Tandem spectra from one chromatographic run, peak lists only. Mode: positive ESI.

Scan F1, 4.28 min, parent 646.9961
120.081 25
226.119 38
235.120 36
266.124 43
331.160 88
363.178 49
395.228 34
405.723 31
419.716 37
428.214 100
429.211 29
558.289 28
573.312 25
628.298 38

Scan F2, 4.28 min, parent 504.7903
169.134 15
197.131 22
198.125 14
212.108 15
213.084 21
225.129 10
226.120 73
227.130 10
230.114 100
231.116 19
325.189 28
339.200 25
468.246 37
469.252 14

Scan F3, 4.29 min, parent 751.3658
136.075 22
166.085 49
169.134 23
197.127 25
209.093 17
233.127 42
261.123 56
263.139 75
326.171 74
360.191 31
392.174 17
489.235 100
490.232 21
751.369 99

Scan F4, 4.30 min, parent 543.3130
141.099 18
187.107 30
195.111 20
200.138 67
201.124 25
211.145 25
215.138 100
216.143 24
228.139 15
244.137 16
254.153 18
391.236 16
440.252 19
537.300 22

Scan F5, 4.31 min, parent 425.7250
132.080 97
133.062 10
167.082 16
201.138 94
202.140 8
213.086 22
215.137 7
229.131 52
230.111 47
257.128 100
258.131 14
314.155 18
411.200 28
412.201 15

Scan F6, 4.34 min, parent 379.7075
120.079 18
141.101 14
143.117 17
169.132 14
171.111 19
183.111 16
199.106 31
217.132 100
218.134 12
227.103 23
229.117 16
245.126 36
268.162 12
344.183 16

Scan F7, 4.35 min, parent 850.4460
201.135 19
229.136 25
230.112 44
257.127 73
377.217 19
411.202 23
440.251 11
552.275 8
593.341 30
594.344 11
606.324 12
621.337 51
622.340 21
850.443 100

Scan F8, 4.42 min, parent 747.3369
129.102 4
147.112 10
226.154 12
232.066 6
244.123 4
244.165 99
245.167 9
260.059 4
329.115 5
357.111 32
358.113 7
488.287 7
504.181 4
747.337 100

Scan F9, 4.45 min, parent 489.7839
173.127 49
195.112 15
198.124 15
226.083 12
226.116 87
227.119 11
229.154 100
230.156 14
326.206 54
327.203 13
340.161 85
341.162 20
425.251 17
453.245 41

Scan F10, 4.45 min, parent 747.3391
129.101 8
147.113 11
226.155 14
229.157 6
230.114 3
232.065 4
244.164 95
245.168 10
329.116 8
357.110 26
358.117 6
488.289 3
504.175 4
747.337 100

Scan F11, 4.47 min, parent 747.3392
129.100 9
147.110 6
215.141 6
226.153 15
229.152 8
244.164 100
245.167 16
326.204 6
357.110 43
428.216 6
488.284 11
504.183 5
745.343 5
747.337 91

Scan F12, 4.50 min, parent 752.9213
215.139 100
216.145 15
217.141 15
226.118 40
230.116 17
316.184 16
340.162 43
453.250 50
454.252 16
537.300 16
635.345 16
638.359 35
653.364 25
654.367 17

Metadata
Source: Staphylococcus aureus
MS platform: impact
Study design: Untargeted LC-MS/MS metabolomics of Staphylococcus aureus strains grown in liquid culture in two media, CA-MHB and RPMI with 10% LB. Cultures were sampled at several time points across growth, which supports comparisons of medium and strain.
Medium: RPMI + 10% LB
Strain: LAC
Time: 3.5 h
Method: positive polarity, MS2
Data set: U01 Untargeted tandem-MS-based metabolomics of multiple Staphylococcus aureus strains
